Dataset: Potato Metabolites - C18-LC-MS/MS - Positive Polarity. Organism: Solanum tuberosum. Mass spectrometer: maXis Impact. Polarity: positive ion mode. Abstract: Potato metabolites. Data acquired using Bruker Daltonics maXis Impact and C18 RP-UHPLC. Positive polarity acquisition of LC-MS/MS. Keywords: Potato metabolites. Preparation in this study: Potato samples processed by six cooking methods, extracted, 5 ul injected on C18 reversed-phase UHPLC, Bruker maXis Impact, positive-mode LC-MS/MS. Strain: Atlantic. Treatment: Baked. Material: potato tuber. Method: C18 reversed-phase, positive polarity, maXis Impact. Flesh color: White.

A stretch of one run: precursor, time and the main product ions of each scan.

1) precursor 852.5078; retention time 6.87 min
mz[86.012]=3|mz[86.097]=6|mz[116.069]=3|mz[120.084]=2|mz[129.109]=3
mz[136.076]=4|mz[169.104]=3|mz[202.080]=3|mz[217.092]=2|mz[261.224]=3
mz[397.279]=2|mz[415.172]=2|mz[428.958]=2|mz[430.256]=2|mz[443.212]=2
mz[472.210]=3|mz[535.242]=3|mz[545.289]=2|mz[557.155]=3|mz[564.832]=2
mz[705.836]=2|mz[723.402]=2|mz[782.735]=3|mz[793.962]=3|mz[849.116]=3
mz[850.484]=5|mz[850.793]=4|mz[852.506]=100

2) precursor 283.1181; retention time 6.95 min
mz[91.054]=24|mz[92.057]=3|mz[98.976]=4|mz[105.066]=5|mz[109.063]=15
mz[110.063]=3|mz[111.044]=4|mz[118.897]=6|mz[118.918]=3|mz[119.049]=100
mz[120.054]=15|mz[121.056]=5|mz[135.114]=3|mz[137.063]=3|mz[138.059]=4
mz[139.962]=3|mz[139.981]=4|mz[149.131]=3|mz[152.057]=5|mz[165.066]=3
mz[167.093]=5|mz[210.883]=3|mz[210.964]=3|mz[219.873]=3|mz[227.144]=4
mz[232.958]=4|mz[247.093]=3|mz[265.071]=3

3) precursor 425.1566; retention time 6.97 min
mz[84.080]=6|mz[118.966]=9|mz[129.107]=12|mz[140.980]=6|mz[142.106]=6
mz[147.045]=9|mz[155.110]=6|mz[159.118]=6|mz[174.099]=8|mz[176.075]=7
mz[181.103]=7|mz[182.070]=6|mz[204.942]=8|mz[210.161]=6|mz[217.133]=6
mz[238.119]=7|mz[251.152]=6|mz[268.181]=9|mz[313.152]=10|mz[327.168]=6
mz[330.142]=6|mz[331.155]=6|mz[358.204]=6|mz[375.227]=8|mz[402.213]=7
mz[406.788]=6|mz[407.370]=7|mz[425.155]=100

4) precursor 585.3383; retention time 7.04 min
mz[101.106]=10|mz[102.092]=13|mz[107.081]=12|mz[110.071]=12|mz[115.041]=10
mz[123.115]=26|mz[124.048]=11|mz[129.108]=10|mz[138.065]=10|mz[141.098]=11
mz[159.064]=34|mz[187.109]=16|mz[202.105]=11|mz[216.122]=100|mz[216.191]=13
mz[217.124]=12|mz[275.161]=11|mz[284.088]=11|mz[293.199]=11|mz[315.213]=10
mz[334.012]=11|mz[371.219]=12|mz[459.223]=11|mz[505.276]=12|mz[527.222]=12
mz[558.017]=24|mz[559.028]=12|mz[585.332]=25

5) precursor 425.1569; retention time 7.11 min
mz[84.081]=16|mz[92.062]=11|mz[102.051]=14|mz[118.068]=8|mz[121.063]=9
mz[127.130]=11|mz[130.104]=8|mz[136.076]=20|mz[140.037]=7|mz[150.933]=9
mz[169.055]=9|mz[174.089]=9|mz[198.117]=7|mz[199.109]=9|mz[202.083]=7
mz[216.136]=7|mz[251.185]=11|mz[259.093]=9|mz[259.163]=15|mz[264.071]=8
mz[266.120]=8|mz[284.970]=7|mz[291.027]=11|mz[315.326]=7|mz[331.209]=11
mz[341.183]=8|mz[400.194]=8|mz[425.157]=100

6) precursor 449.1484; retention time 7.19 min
mz[84.043]=16|mz[102.057]=15|mz[129.102]=10|mz[136.076]=15|mz[137.073]=10
mz[159.084]=11|mz[163.014]=29|mz[173.117]=10|mz[187.015]=14|mz[193.103]=11
mz[213.048]=11|mz[227.050]=15|mz[231.004]=10|mz[231.106]=10|mz[239.058]=11
mz[247.102]=11|mz[256.030]=10|mz[264.136]=10|mz[268.057]=11|mz[335.194]=10
mz[337.024]=100|mz[338.024]=24|mz[341.183]=10|mz[355.033]=11|mz[393.082]=41
mz[394.091]=14|mz[400.197]=12|mz[422.174]=11

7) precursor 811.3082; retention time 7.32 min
mz[110.075]=2|mz[116.071]=3|mz[126.114]=3|mz[177.100]=3|mz[185.209]=2
mz[191.133]=2|mz[204.095]=2|mz[269.139]=2|mz[277.114]=2|mz[318.239]=2
mz[357.094]=2|mz[377.085]=4|mz[391.892]=3|mz[409.159]=16|mz[410.167]=3
mz[425.135]=100|mz[425.233]=2|mz[426.138]=18|mz[427.137]=15|mz[428.136]=3
mz[442.187]=2|mz[464.222]=3|mz[513.587]=2|mz[590.657]=3|mz[638.064]=2
mz[778.063]=2

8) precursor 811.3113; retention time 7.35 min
mz[120.080]=3|mz[130.107]=3|mz[157.099]=3|mz[172.067]=3|mz[176.051]=2
mz[215.146]=3|mz[229.119]=4|mz[242.194]=3|mz[258.140]=3|mz[281.123]=4
mz[329.196]=3|mz[368.112]=3|mz[409.161]=28|mz[410.165]=10|mz[411.164]=3
mz[425.135]=100|mz[426.139]=20|mz[427.137]=12|mz[448.430]=3|mz[473.309]=3
mz[513.308]=3|mz[601.116]=3|mz[621.652]=3|mz[689.967]=3|mz[743.406]=3
mz[747.032]=3|mz[791.951]=3|mz[803.926]=3

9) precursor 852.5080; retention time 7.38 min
mz[86.097]=4|mz[102.055]=7|mz[127.061]=4|mz[127.108]=6|mz[129.102]=4
mz[159.091]=4|mz[169.063]=4|mz[186.087]=4|mz[197.133]=5|mz[257.211]=4
mz[283.010]=5|mz[302.090]=4|mz[328.194]=4|mz[337.137]=4|mz[409.160]=6
mz[410.166]=5|mz[435.830]=4|mz[442.254]=4|mz[464.796]=4|mz[476.269]=4
mz[539.755]=4|mz[571.705]=4|mz[573.478]=5|mz[700.294]=4|mz[808.087]=4
mz[824.984]=4|mz[850.482]=5|mz[852.509]=100

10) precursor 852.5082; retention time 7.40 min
mz[109.102]=7|mz[120.078]=5|mz[124.080]=5|mz[134.999]=5|mz[139.020]=6
mz[175.087]=5|mz[200.107]=5|mz[200.136]=5|mz[202.929]=6|mz[204.089]=5
mz[217.134]=7|mz[218.151]=5|mz[240.092]=5|mz[285.179]=5|mz[292.141]=5
mz[304.160]=5|mz[311.174]=5|mz[326.227]=5|mz[409.162]=6|mz[437.184]=5
mz[556.747]=5|mz[556.972]=5|mz[622.017]=5|mz[716.392]=6|mz[745.663]=5
mz[776.096]=5|mz[789.671]=6|mz[852.508]=100

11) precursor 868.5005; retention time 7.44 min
mz[84.085]=12|mz[116.070]=16|mz[120.081]=12|mz[120.112]=10|mz[129.104]=8
mz[130.043]=11|mz[145.045]=9|mz[157.136]=11|mz[185.009]=10|mz[186.126]=14
mz[198.128]=9|mz[200.140]=10|mz[203.051]=8|mz[211.140]=10|mz[267.185]=9
mz[328.118]=8|mz[338.222]=9|mz[409.156]=17|mz[418.236]=9|mz[419.241]=9
mz[438.657]=9|mz[621.278]=8|mz[678.364]=10|mz[731.876]=10|mz[752.634]=9
mz[762.348]=10|mz[800.761]=9|mz[868.509]=100

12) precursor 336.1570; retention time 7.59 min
mz[81.084]=4|mz[107.079]=3|mz[108.016]=3|mz[109.908]=4|mz[112.117]=4
mz[114.094]=5|mz[123.117]=13|mz[124.111]=73|mz[125.113]=5|mz[126.103]=4
mz[136.052]=100|mz[136.096]=5|mz[137.056]=8|mz[138.051]=25|mz[139.138]=5
mz[159.065]=4|mz[162.067]=14|mz[163.148]=3|mz[188.076]=4|mz[190.993]=3
mz[209.064]=5|mz[214.114]=4|mz[219.143]=3|mz[230.868]=4|mz[242.138]=5
mz[243.148]=4|mz[251.198]=3|mz[336.156]=5

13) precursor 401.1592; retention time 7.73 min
mz[85.063]=4|mz[91.058]=4|mz[100.959]=5|mz[101.059]=13|mz[111.041]=4
mz[115.963]=6|mz[117.960]=4|mz[119.049]=28|mz[120.051]=4|mz[123.074]=4
mz[147.144]=4|mz[175.015]=95|mz[181.030]=5|mz[193.028]=5|mz[203.048]=4
mz[220.105]=4|mz[227.046]=18|mz[231.078]=18|mz[249.117]=4|mz[275.065]=33
mz[328.219]=4|mz[331.130]=100|mz[332.123]=4|mz[349.143]=4|mz[358.941]=4
mz[373.964]=4|mz[387.191]=18|mz[398.340]=5

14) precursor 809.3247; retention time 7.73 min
mz[87.104]=5|mz[102.057]=4|mz[116.073]=4|mz[120.081]=4|mz[129.105]=5
mz[138.093]=4|mz[181.060]=4|mz[183.151]=4|mz[186.078]=5|mz[189.120]=4
mz[211.144]=4|mz[328.947]=4|mz[329.149]=5|mz[394.212]=5|mz[402.189]=6
mz[409.170]=9|mz[410.172]=5|mz[423.056]=5|mz[423.142]=100|mz[423.228]=5
mz[424.143]=27|mz[425.147]=64|mz[425.669]=5|mz[426.150]=9|mz[427.150]=11
mz[556.573]=6|mz[718.373]=5|mz[719.380]=4

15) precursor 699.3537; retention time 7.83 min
mz[85.091]=6|mz[120.082]=15|mz[129.117]=7|mz[135.077]=6|mz[182.102]=6
mz[183.088]=7|mz[234.118]=7|mz[262.219]=7|mz[311.030]=7|mz[315.206]=7
mz[337.261]=7|mz[347.093]=6|mz[368.967]=6|mz[391.306]=8|mz[400.030]=6
mz[421.134]=7|mz[427.238]=6|mz[468.786]=9|mz[482.205]=6|mz[515.270]=7
mz[537.302]=16|mz[538.310]=7|mz[556.981]=8|mz[576.831]=6|mz[595.091]=10
mz[600.336]=8|mz[622.052]=9|mz[699.355]=100

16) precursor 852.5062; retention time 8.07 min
mz[72.094]=7|mz[94.084]=12|mz[135.114]=7|mz[155.082]=7|mz[158.078]=6
mz[165.102]=6|mz[171.119]=9|mz[183.150]=7|mz[201.126]=7|mz[314.176]=7
mz[358.128]=7|mz[397.213]=7|mz[409.817]=7|mz[481.224]=13|mz[510.716]=7
mz[540.306]=8|mz[573.467]=8|mz[573.506]=8|mz[607.818]=7|mz[617.245]=7
mz[644.004]=7|mz[656.400]=9|mz[767.930]=7|mz[840.446]=7|mz[845.156]=7
mz[845.688]=7|mz[850.492]=9|mz[852.508]=100

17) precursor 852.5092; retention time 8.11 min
mz[110.999]=8|mz[120.078]=21|mz[147.989]=9|mz[173.103]=10|mz[177.105]=18
mz[184.079]=9|mz[185.100]=10|mz[207.148]=8|mz[212.013]=8|mz[226.158]=9
mz[231.056]=8|mz[244.126]=8|mz[258.108]=10|mz[283.018]=14|mz[359.277]=9
mz[360.990]=11|mz[365.098]=10|mz[381.100]=10|mz[385.147]=8|mz[407.141]=8
mz[455.146]=10|mz[549.815]=8|mz[573.488]=9|mz[575.499]=10|mz[688.421]=13
mz[739.669]=10|mz[850.489]=10|mz[852.510]=100

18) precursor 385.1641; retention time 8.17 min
mz[77.053]=3|mz[91.053]=18|mz[93.070]=4|mz[95.050]=4|mz[96.052]=4
mz[105.071]=4|mz[106.072]=3|mz[110.071]=3|mz[111.045]=25|mz[119.049]=100
mz[120.052]=9|mz[121.061]=3|mz[130.084]=4|mz[131.047]=3|mz[131.082]=3
mz[137.054]=5|mz[142.949]=2|mz[146.118]=3|mz[177.127]=3|mz[185.106]=3
mz[197.075]=3|mz[240.172]=3|mz[251.122]=2|mz[265.113]=4|mz[284.863]=3
mz[311.939]=3|mz[339.331]=3|mz[377.043]=3

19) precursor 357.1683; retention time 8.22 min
mz[91.053]=15|mz[105.068]=7|mz[108.078]=7|mz[116.981]=8|mz[119.050]=100
mz[120.049]=23|mz[120.913]=9|mz[144.998]=9|mz[152.990]=7|mz[156.070]=12
mz[161.133]=11|mz[164.008]=7|mz[167.142]=9|mz[189.063]=11|mz[193.048]=7
mz[195.139]=7|mz[220.138]=7|mz[228.058]=9|mz[228.990]=7|mz[230.144]=11
mz[237.100]=8|mz[237.148]=8|mz[238.127]=8|mz[239.113]=11|mz[254.943]=8
mz[285.199]=8|mz[287.005]=8

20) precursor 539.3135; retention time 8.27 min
mz[84.083]=6|mz[86.100]=10|mz[93.072]=15|mz[95.090]=8|mz[97.063]=6
mz[99.080]=7|mz[104.107]=19|mz[107.091]=10|mz[123.115]=7|mz[133.103]=8
mz[146.981]=100|mz[147.018]=7|mz[161.130]=7|mz[181.035]=7|mz[203.051]=8
mz[209.090]=6|mz[212.053]=6|mz[240.099]=10|mz[263.235]=7|mz[337.273]=84
mz[338.279]=18|mz[359.254]=12|mz[382.051]=7|mz[394.237]=6|mz[478.832]=7
mz[483.245]=50|mz[484.248]=8|mz[539.319]=8

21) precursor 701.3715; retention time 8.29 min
mz[84.043]=4|mz[84.081]=6|mz[87.048]=5|mz[101.067]=4|mz[120.075]=4
mz[143.091]=3|mz[146.995]=6|mz[165.012]=4|mz[184.079]=7|mz[216.147]=5
mz[217.139]=5|mz[228.055]=4|mz[240.110]=5|mz[242.196]=5|mz[291.217]=4
mz[328.194]=3|mz[335.219]=4|mz[347.107]=5|mz[359.183]=5|mz[377.270]=4
mz[404.989]=3|mz[464.826]=4|mz[539.320]=8|mz[540.304]=5|mz[582.302]=3
mz[622.008]=4|mz[698.910]=4|mz[701.369]=100

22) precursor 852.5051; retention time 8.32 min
mz[129.107]=11|mz[147.074]=9|mz[173.127]=16|mz[197.161]=14|mz[205.102]=11
mz[217.133]=8|mz[245.112]=8|mz[254.108]=8|mz[265.119]=8|mz[289.087]=9
mz[337.275]=13|mz[338.306]=9|mz[405.217]=10|mz[448.177]=10|mz[500.271]=12
mz[535.131]=8|mz[542.324]=8|mz[598.282]=11|mz[672.225]=9|mz[701.979]=9
mz[705.127]=11|mz[753.376]=10|mz[753.436]=10|mz[764.418]=10|mz[776.522]=8
mz[812.467]=8|mz[818.440]=8|mz[852.509]=100

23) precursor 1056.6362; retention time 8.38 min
mz[86.101]=7|mz[104.107]=44|mz[105.105]=4|mz[116.073]=6|mz[136.080]=4
mz[146.982]=4|mz[184.071]=12|mz[198.087]=5|mz[483.248]=32|mz[484.248]=7
mz[502.330]=6|mz[510.300]=5|mz[520.334]=8|mz[521.344]=7|mz[532.801]=5
mz[535.353]=7|mz[539.323]=10|mz[542.321]=100|mz[542.434]=6|mz[543.323]=5
mz[544.337]=5|mz[612.647]=5|mz[798.985]=6|mz[799.978]=7|mz[801.509]=4
mz[971.797]=5|mz[974.522]=7|mz[975.505]=4

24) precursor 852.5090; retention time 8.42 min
mz[111.119]=11|mz[130.061]=8|mz[136.075]=9|mz[156.186]=8|mz[170.134]=8
mz[179.141]=10|mz[202.091]=11|mz[245.133]=10|mz[260.198]=8|mz[283.022]=18
mz[314.215]=10|mz[323.174]=8|mz[365.100]=10|mz[445.743]=9|mz[471.114]=15
mz[479.202]=9|mz[486.595]=8|mz[563.282]=9|mz[599.299]=8|mz[638.033]=8
mz[638.365]=8|mz[710.931]=8|mz[752.857]=8|mz[794.140]=8|mz[814.883]=8
mz[842.280]=8|mz[850.802]=8|mz[852.508]=100

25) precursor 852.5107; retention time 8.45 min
mz[120.085]=11|mz[121.107]=14|mz[161.125]=10|mz[205.102]=13|mz[213.120]=10
mz[216.068]=12|mz[227.161]=10|mz[230.123]=11|mz[237.137]=13|mz[249.125]=11
mz[283.012]=13|mz[287.166]=11|mz[310.662]=10|mz[335.226]=10|mz[397.215]=12
mz[398.898]=11|mz[442.250]=10|mz[483.245]=12|mz[569.192]=11|mz[573.481]=12
mz[600.098]=11|mz[606.868]=10|mz[622.015]=10|mz[763.199]=10|mz[821.714]=12
mz[838.718]=11|mz[850.464]=11|mz[852.508]=100

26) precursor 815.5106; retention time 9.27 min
mz[117.095]=9|mz[133.090]=9|mz[163.115]=7|mz[172.997]=5|mz[175.119]=6
mz[243.213]=7|mz[270.982]=4|mz[275.105]=6|mz[276.099]=4|mz[277.147]=4
mz[291.224]=4|mz[292.233]=4|mz[294.235]=5|mz[313.275]=10|mz[331.169]=4
mz[332.074]=5|mz[371.161]=7|mz[381.915]=4|mz[413.763]=5|mz[419.249]=6
mz[471.045]=5|mz[476.147]=7|mz[540.288]=5|mz[556.967]=6|mz[614.247]=5
mz[640.301]=4|mz[812.552]=6|mz[815.514]=100

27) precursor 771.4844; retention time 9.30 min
mz[121.061]=3|mz[133.083]=3|mz[140.068]=3|mz[165.091]=3|mz[165.132]=2
mz[173.125]=3|mz[174.057]=3|mz[231.137]=3|mz[244.906]=2|mz[245.084]=3
mz[248.202]=3|mz[258.121]=2|mz[292.964]=3|mz[336.257]=3|mz[344.142]=4
mz[365.131]=4|mz[373.161]=2|mz[455.052]=3|mz[473.179]=2|mz[543.220]=3
mz[622.024]=6|mz[623.015]=2|mz[644.009]=3|mz[648.189]=3|mz[761.804]=3
mz[768.528]=3|mz[768.757]=3|mz[771.483]=100

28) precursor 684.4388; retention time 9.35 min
mz[130.064]=3|mz[149.128]=4|mz[159.090]=3|mz[178.022]=3|mz[184.074]=5
mz[203.070]=6|mz[209.130]=3|mz[218.081]=3|mz[226.152]=4|mz[252.052]=3
mz[262.042]=3|mz[273.952]=3|mz[307.041]=3|mz[313.000]=3|mz[337.122]=3
mz[359.160]=3|mz[365.105]=6|mz[371.947]=4|mz[413.221]=3|mz[423.212]=3
mz[423.428]=4|mz[492.971]=3|mz[509.216]=3|mz[542.362]=4|mz[609.913]=3
mz[622.029]=26|mz[623.090]=5|mz[684.433]=100

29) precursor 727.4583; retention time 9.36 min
mz[87.044]=6|mz[104.069]=11|mz[139.086]=5|mz[227.116]=6|mz[246.877]=6
mz[268.041]=5|mz[343.379]=7|mz[361.111]=5|mz[374.907]=6|mz[377.027]=5
mz[425.477]=6|mz[430.268]=8|mz[444.217]=6|mz[453.535]=6|mz[467.883]=5
mz[493.196]=5|mz[533.954]=6|mz[570.967]=6|mz[582.638]=6|mz[598.190]=6
mz[622.023]=22|mz[622.112]=6|mz[623.030]=8|mz[624.033]=9|mz[640.346]=6
mz[647.900]=5|mz[708.023]=7|mz[727.459]=100

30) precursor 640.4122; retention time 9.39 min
mz[86.093]=5|mz[129.103]=5|mz[136.073]=7|mz[200.140]=8|mz[217.107]=5
mz[232.876]=5|mz[235.117]=7|mz[258.942]=6|mz[261.148]=7|mz[262.258]=5
mz[285.145]=7|mz[287.928]=5|mz[298.228]=5|mz[300.030]=6|mz[338.884]=5
mz[343.924]=5|mz[375.192]=5|mz[392.896]=6|mz[403.094]=6|mz[457.069]=5
mz[466.787]=6|mz[474.733]=5|mz[514.885]=7|mz[541.987]=5|mz[599.099]=5
mz[638.053]=5|mz[638.782]=6|mz[640.411]=100

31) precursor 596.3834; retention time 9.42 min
mz[129.102]=6|mz[141.933]=8|mz[143.077]=7|mz[172.070]=8|mz[199.089]=7
mz[201.084]=6|mz[214.120]=10|mz[232.081]=7|mz[241.072]=5|mz[242.978]=8
mz[258.137]=5|mz[263.109]=5|mz[276.118]=6|mz[276.274]=6|mz[287.159]=6
mz[300.288]=5|mz[315.192]=6|mz[339.228]=6|mz[389.824]=6|mz[393.697]=7
mz[455.989]=6|mz[458.005]=6|mz[509.256]=11|mz[522.366]=6|mz[540.341]=6
mz[550.655]=7|mz[586.667]=6|mz[596.382]=100

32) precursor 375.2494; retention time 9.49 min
mz[104.952]=3|mz[135.116]=3|mz[140.082]=3|mz[143.084]=3|mz[144.087]=3
mz[158.105]=3|mz[159.037]=3|mz[165.959]=3|mz[171.054]=3|mz[171.077]=3
mz[181.957]=7|mz[185.098]=3|mz[202.038]=3|mz[203.108]=3|mz[208.128]=4
mz[211.113]=3|mz[221.997]=4|mz[227.047]=3|mz[227.851]=3|mz[234.158]=3
mz[236.152]=4|mz[249.110]=14|mz[250.115]=3|mz[282.839]=4|mz[289.208]=3
mz[361.183]=3|mz[373.203]=3|mz[375.250]=100

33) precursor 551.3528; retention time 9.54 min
mz[112.043]=7|mz[129.102]=7|mz[164.930]=8|mz[170.999]=7|mz[177.030]=6
mz[180.928]=6|mz[184.082]=6|mz[220.023]=6|mz[287.159]=8|mz[304.888]=8
mz[318.210]=6|mz[323.978]=6|mz[336.874]=7|mz[367.974]=7|mz[371.155]=8
mz[376.911]=7|mz[387.433]=7|mz[399.049]=7|mz[442.036]=7|mz[455.103]=8
mz[465.259]=6|mz[466.834]=6|mz[507.230]=6|mz[551.352]=100

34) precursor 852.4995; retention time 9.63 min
mz[97.031]=12|mz[101.063]=14|mz[133.060]=8|mz[162.076]=7|mz[171.918]=7
mz[185.046]=9|mz[187.818]=9|mz[204.087]=7|mz[230.944]=10|mz[262.046]=9
mz[274.090]=9|mz[283.018]=27|mz[292.858]=9|mz[314.253]=9|mz[394.316]=9
mz[456.171]=7|mz[469.182]=10|mz[511.214]=9|mz[565.658]=8|mz[573.478]=8
mz[575.488]=11|mz[607.980]=7|mz[671.952]=7|mz[705.312]=8|mz[741.476]=8
mz[824.006]=9|mz[850.459]=7|mz[852.506]=100

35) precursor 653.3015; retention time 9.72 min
mz[109.099]=13|mz[126.056]=21|mz[133.111]=11|mz[137.102]=10|mz[147.084]=14
mz[165.090]=25|mz[217.045]=9|mz[264.853]=12|mz[281.877]=12|mz[300.134]=11
mz[306.846]=11|mz[312.055]=11|mz[363.065]=11|mz[410.094]=13|mz[523.166]=16
mz[541.179]=33|mz[542.182]=17|mz[543.172]=10|mz[551.239]=10|mz[579.221]=16
mz[580.214]=14|mz[580.270]=10|mz[597.235]=63|mz[598.239]=19|mz[598.350]=14
mz[604.406]=12|mz[622.035]=10|mz[653.302]=100

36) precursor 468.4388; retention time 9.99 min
mz[84.074]=8|mz[85.071]=9|mz[102.088]=24|mz[111.115]=6|mz[123.113]=16
mz[124.124]=9|mz[165.132]=6|mz[174.042]=8|mz[210.940]=8|mz[211.056]=6
mz[216.045]=6|mz[217.121]=7|mz[235.108]=7|mz[288.941]=6|mz[311.292]=68
mz[311.359]=7|mz[312.294]=20|mz[313.298]=7|mz[328.323]=9|mz[329.309]=10
mz[329.335]=13|mz[354.342]=8|mz[368.350]=100|mz[369.051]=7|mz[369.352]=40
mz[412.364]=11|mz[465.246]=7|mz[468.439]=56

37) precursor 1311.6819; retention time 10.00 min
mz[109.030]=13|mz[149.133]=7|mz[162.074]=27|mz[163.079]=13|mz[168.066]=7
mz[252.084]=7|mz[261.040]=37|mz[280.267]=10|mz[283.017]=7|mz[290.095]=7
mz[327.272]=8|mz[328.287]=7|mz[377.297]=7|mz[402.101]=7|mz[437.070]=11
mz[549.703]=8|mz[552.497]=100|mz[553.504]=39|mz[554.136]=8|mz[554.511]=19
mz[588.093]=8|mz[598.134]=24|mz[599.138]=12|mz[760.174]=20|mz[1149.637]=44
mz[1150.634]=13|mz[1154.744]=8|mz[1311.690]=11

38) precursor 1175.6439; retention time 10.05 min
mz[126.054]=11|mz[138.052]=10|mz[160.099]=9|mz[168.069]=24|mz[177.032]=8
mz[186.078]=9|mz[193.087]=8|mz[204.085]=15|mz[204.965]=17|mz[262.055]=8
mz[265.087]=8|mz[265.294]=12|mz[271.070]=8|mz[280.257]=10|mz[283.127]=10
mz[294.277]=11|mz[365.165]=9|mz[487.191]=10|mz[518.493]=47|mz[519.495]=12
mz[535.573]=10|mz[536.505]=100|mz[537.508]=30|mz[538.515]=11|mz[597.145]=9
mz[778.530]=10|mz[779.833]=9|mz[955.534]=11

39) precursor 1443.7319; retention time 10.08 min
mz[144.067]=19|mz[162.075]=43|mz[228.093]=9|mz[276.114]=12|mz[280.267]=12
mz[294.121]=21|mz[306.116]=8|mz[324.061]=9|mz[324.128]=60|mz[327.103]=7
mz[338.119]=11|mz[365.108]=11|mz[438.150]=9|mz[455.413]=9|mz[456.171]=100
mz[457.173]=18|mz[515.115]=8|mz[535.483]=8|mz[552.497]=51|mz[553.507]=24
mz[554.507]=11|mz[759.484]=9|mz[760.203]=11|mz[779.916]=8|mz[892.231]=27
mz[894.224]=8|mz[1311.680]=12|mz[1443.730]=52

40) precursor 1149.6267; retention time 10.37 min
mz[144.066]=3|mz[162.077]=15|mz[163.081]=2|mz[164.079]=3|mz[261.036]=20
mz[262.039]=2|mz[262.253]=2|mz[263.049]=3|mz[272.263]=2|mz[280.262]=4
mz[298.275]=6|mz[299.282]=2|mz[437.064]=6|mz[535.507]=2|mz[552.431]=2
mz[552.496]=100|mz[553.499]=45|mz[554.447]=2|mz[554.505]=11|mz[598.136]=15
mz[599.144]=3|mz[1149.629]=18

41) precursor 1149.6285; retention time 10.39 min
mz[93.072]=2|mz[141.129]=2|mz[144.065]=2|mz[162.076]=17|mz[163.081]=2
mz[261.037]=16|mz[262.247]=2|mz[280.267]=5|mz[298.273]=5|mz[338.110]=2
mz[437.066]=3|mz[534.477]=2|mz[535.489]=3|mz[551.280]=2|mz[552.499]=100
mz[553.501]=32|mz[554.503]=6|mz[570.509]=3|mz[598.134]=13|mz[599.137]=3
mz[1149.630]=20

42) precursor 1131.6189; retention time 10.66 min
mz[95.084]=8|mz[158.053]=8|mz[162.074]=76|mz[164.094]=8|mz[261.036]=18
mz[262.037]=13|mz[262.253]=34|mz[437.068]=8|mz[516.478]=52|mz[517.482]=18
mz[518.485]=19|mz[533.444]=9|mz[534.487]=100|mz[534.620]=8|mz[535.490]=58
mz[538.646]=8|mz[598.135]=48|mz[599.145]=15|mz[600.142]=14|mz[697.623]=8
mz[776.508]=16|mz[882.320]=8|mz[952.534]=19|mz[953.539]=15|mz[954.542]=8
mz[1010.980]=8|mz[1113.633]=8|mz[1131.621]=37

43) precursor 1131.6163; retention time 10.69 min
mz[123.116]=10|mz[162.076]=31|mz[250.259]=9|mz[261.039]=33|mz[262.044]=9
mz[262.250]=43|mz[281.097]=11|mz[366.123]=9|mz[367.113]=12|mz[498.469]=8
mz[516.476]=71|mz[517.479]=30|mz[534.485]=100|mz[535.489]=65|mz[536.480]=18
mz[538.692]=9|mz[543.099]=9|mz[545.716]=10|mz[559.419]=9|mz[598.146]=14
mz[614.484]=10|mz[620.576]=10|mz[776.513]=18|mz[777.514]=12|mz[906.684]=8
mz[952.539]=11|mz[953.545]=15|mz[954.845]=10

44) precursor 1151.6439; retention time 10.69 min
mz[91.039]=10|mz[162.077]=7|mz[204.091]=9|mz[261.036]=18|mz[262.036]=9
mz[265.297]=6|mz[283.020]=6|mz[284.299]=7|mz[300.287]=10|mz[339.111]=5
mz[354.828]=6|mz[459.049]=10|mz[510.914]=8|mz[536.500]=8|mz[554.513]=100
mz[554.644]=5|mz[555.462]=6|mz[555.519]=34|mz[556.519]=9|mz[574.541]=6
mz[598.133]=13|mz[599.143]=12|mz[620.119]=7|mz[665.627]=7|mz[697.314]=6
mz[1023.741]=6|mz[1126.066]=6|mz[1151.649]=21

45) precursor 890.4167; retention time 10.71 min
mz[97.029]=12|mz[109.026]=12|mz[126.054]=12|mz[133.051]=13|mz[137.060]=12
mz[138.054]=52|mz[144.067]=8|mz[163.053]=8|mz[168.067]=36|mz[186.075]=35
mz[204.086]=42|mz[241.032]=8|mz[241.873]=8|mz[261.042]=9|mz[262.048]=10
mz[272.260]=8|mz[330.124]=9|mz[366.137]=39|mz[401.001]=9|mz[460.694]=8
mz[487.815]=8|mz[531.457]=8|mz[535.483]=8|mz[552.496]=100|mz[553.500]=54
mz[554.482]=13|mz[596.713]=8|mz[640.170]=8

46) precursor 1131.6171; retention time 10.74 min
mz[144.065]=2|mz[162.076]=22|mz[245.228]=4|mz[261.037]=27|mz[262.040]=3
mz[262.253]=25|mz[263.255]=7|mz[296.257]=3|mz[338.105]=3|mz[437.070]=3
mz[516.476]=39|mz[517.479]=14|mz[518.482]=3|mz[534.487]=100|mz[535.490]=33
mz[536.494]=6|mz[598.138]=23|mz[599.141]=7|mz[776.501]=6|mz[777.504]=2
mz[952.535]=10|mz[953.539]=5|mz[954.539]=2|mz[1131.621]=21

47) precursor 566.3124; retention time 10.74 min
mz[94.064]=7|mz[95.078]=4|mz[96.087]=7|mz[97.035]=4|mz[98.057]=4
mz[105.071]=4|mz[108.044]=5|mz[109.029]=6|mz[119.087]=4|mz[124.124]=5
mz[126.060]=6|mz[144.067]=13|mz[162.075]=23|mz[163.078]=7|mz[245.227]=14
mz[261.039]=23|mz[262.253]=100|mz[263.255]=31|mz[264.259]=5|mz[291.251]=4
mz[296.258]=4|mz[350.304]=6|mz[498.468]=6|mz[516.475]=38|mz[516.531]=6
mz[517.480]=23|mz[534.487]=11|mz[535.484]=6

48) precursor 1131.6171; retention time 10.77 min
mz[144.067]=3|mz[145.058]=3|mz[162.075]=31|mz[163.078]=3|mz[245.227]=4
mz[261.035]=40|mz[262.043]=6|mz[262.253]=38|mz[263.256]=6|mz[272.257]=3
mz[292.262]=4|mz[296.263]=3|mz[297.265]=3|mz[338.109]=6|mz[437.066]=4
mz[516.475]=45|mz[517.480]=24|mz[518.481]=5|mz[534.487]=100|mz[535.490]=46
mz[536.497]=12|mz[598.136]=28|mz[599.140]=8|mz[776.498]=11|mz[777.499]=8
mz[952.539]=14|mz[953.536]=8|mz[1131.617]=30

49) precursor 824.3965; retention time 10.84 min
mz[115.039]=11|mz[126.058]=8|mz[127.061]=9|mz[138.053]=30|mz[139.059]=10
mz[144.066]=10|mz[145.055]=7|mz[168.067]=28|mz[186.075]=20|mz[203.052]=6
mz[204.086]=52|mz[204.128]=6|mz[205.093]=11|mz[215.084]=6|mz[237.223]=6
mz[261.035]=10|mz[262.265]=8|mz[298.274]=9|mz[366.136]=10|mz[367.150]=10
mz[437.030]=7|mz[449.829]=6|mz[464.080]=6|mz[534.483]=8|mz[552.494]=100
mz[553.504]=21|mz[554.499]=9|mz[706.606]=6

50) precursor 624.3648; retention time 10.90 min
mz[331.953]=3|mz[393.971]=3|mz[413.977]=3|mz[415.972]=3|mz[455.987]=3
mz[457.979]=2|mz[475.996]=5|mz[477.991]=7|mz[540.005]=17|mz[541.010]=2
mz[558.013]=5|mz[622.029]=100

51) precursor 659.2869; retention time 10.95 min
mz[162.907]=3|mz[165.102]=3|mz[177.108]=5|mz[188.075]=4|mz[190.164]=3
mz[197.058]=3|mz[215.943]=4|mz[317.091]=3|mz[326.158]=4|mz[333.006]=4
mz[340.258]=3|mz[350.017]=3|mz[382.919]=3|mz[391.169]=3|mz[393.092]=3
mz[394.089]=3|mz[395.866]=4|mz[511.683]=5|mz[522.252]=3|mz[581.248]=3
mz[582.231]=3|mz[583.258]=4|mz[584.258]=2|mz[638.313]=5|mz[639.311]=3
mz[640.306]=4|mz[659.288]=100
